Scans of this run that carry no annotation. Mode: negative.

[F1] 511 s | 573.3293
Product m/z & INTENSITY (%) \\
543.3077 & 67 \\
529.3026 & 100 \\
376.1404 & 33 \\
272.1775 & 33 \\
194.9482 & 67 \\
151.9815 & 33 \\

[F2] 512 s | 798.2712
Product m/z & INTENSITY (%) \\
737.2352 & 24 \\
688.2356 & 24 \\
687.7343 & 100 \\
629.1826 & 24 \\
596.1859 & 31 \\
575.1849 & 24 \\
545.1668 & 16 \\
524.1787 & 16 \\
506.1632 & 16 \\
503.1518 & 24 \\
485.1702 & 31 \\
485.1454 & 16 \\
383.1109 & 16 \\
341.1220 & 24 \\
341.0987 & 31 \\
324.1024 & 16 \\
323.0913 & 31 \\
263.0775 & 24 \\
242.0815 & 16 \\
221.0678 & 16 \\
179.0535 & 72 \\
168.0373 & 31 \\

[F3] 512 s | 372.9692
Product m/z & INTENSITY (%) \\
198.9573 & 33 \\
155.0124 & 33 \\
111.0068 & 100 \\
67.0181 & 33 \\

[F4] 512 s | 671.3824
Product m/z & INTENSITY (%) \\
343.2039 & 50 \\
221.0719 & 100 \\

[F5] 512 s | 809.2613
Product m/z & INTENSITY (%) \\
791.2679 & 25 \\
779.2664 & 25 \\
737.2620 & 25 \\
737.1895 & 25 \\
671.3723 & 50 \\
665.2262 & 25 \\
631.0343 & 25 \\
626.9781 & 25 \\
485.1578 & 100 \\
485.1206 & 25 \\
342.1037 & 25 \\
341.1064 & 100 \\
323.1040 & 50 \\
263.0775 & 25 \\
179.0610 & 50 \\
179.0460 & 25 \\
125.0242 & 50 \\
122.9854 & 50 \\
96.9711 & 50 \\

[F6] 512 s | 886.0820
Product m/z & INTENSITY (%) \\
886.0800 & 50 \\
703.0335 & 50 \\
703.0186 & 75 \\
703.0037 & 50 \\
702.9180 & 25 \\
702.8510 & 25 \\
685.0433 & 25 \\
685.0249 & 75 \\
684.9991 & 50 \\
684.9771 & 25 \\
665.1899 & 25 \\
519.9792 & 25 \\
519.9664 & 25 \\
519.9504 & 100 \\
501.9643 & 50 \\
501.9454 & 100 \\
501.9139 & 25 \\
483.9391 & 50 \\
336.8843 & 50 \\
336.8611 & 25 \\
318.8747 & 50 \\
239.0044 & 25 \\

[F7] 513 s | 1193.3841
Product m/z & INTENSITY (%) \\
1193.3788 & 100 \\
1189.6732 & 1 \\
1189.6393 & 2 \\
1133.3890 & 1 \\
1092.3473 & 1 \\

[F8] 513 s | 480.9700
Product m/z & INTENSITY (%) \\
444.9502 & 100 \\
332.9291 & 33 \\
306.0807 & 100 \\
304.0609 & 33 \\
254.0847 & 33 \\
179.0514 & 33 \\
158.9203 & 33 \\
143.0484 & 33 \\
78.9584 & 67 \\

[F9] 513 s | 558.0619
Product m/z & INTENSITY (%) \\
558.0598 & 50 \\
346.0469 & 100 \\
346.0286 & 25 \\

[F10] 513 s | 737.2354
Product m/z & INTENSITY (%) \\
677.2206 & 33 \\
606.0726 & 100 \\
597.1807 & 22 \\
596.6726 & 44 \\
596.1716 & 22 \\
504.1541 & 22 \\
503.1734 & 44 \\
503.1482 & 22 \\
486.1482 & 22 \\
485.1450 & 44 \\
384.9968 & 22 \\
384.9803 & 22 \\
342.1112 & 33 \\
341.1113 & 56 \\
324.1072 & 33 \\
323.1087 & 22 \\
323.0910 & 56 \\
263.0840 & 33 \\
221.0655 & 22 \\
180.0550 & 22 \\
179.0552 & 87 \\
125.0257 & 22 \\

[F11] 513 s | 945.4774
Product m/z & INTENSITY (%) \\
942.4782 & 100 \\
606.0865 & 100 \\
561.8936 & 100 \\
323.0936 & 100 \\

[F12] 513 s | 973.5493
Product m/z & INTENSITY (%) \\
946.4769 & 20 \\
946.4424 & 20 \\
945.5132 & 20 \\
945.4916 & 100 \\
945.4484 & 40 \\
945.4095 & 20 \\
914.2949 & 20 \\
895.2671 & 20 \\
811.1974 & 20 \\
790.0977 & 20 \\

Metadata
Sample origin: Homo sapiens
MS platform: ABI Sciex 6600 TripleTOF
Study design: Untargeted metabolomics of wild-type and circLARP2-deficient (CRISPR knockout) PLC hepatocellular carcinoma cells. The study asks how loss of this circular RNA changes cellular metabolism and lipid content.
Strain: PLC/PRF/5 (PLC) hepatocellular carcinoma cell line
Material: Cultured cells
Genotype: wild type
This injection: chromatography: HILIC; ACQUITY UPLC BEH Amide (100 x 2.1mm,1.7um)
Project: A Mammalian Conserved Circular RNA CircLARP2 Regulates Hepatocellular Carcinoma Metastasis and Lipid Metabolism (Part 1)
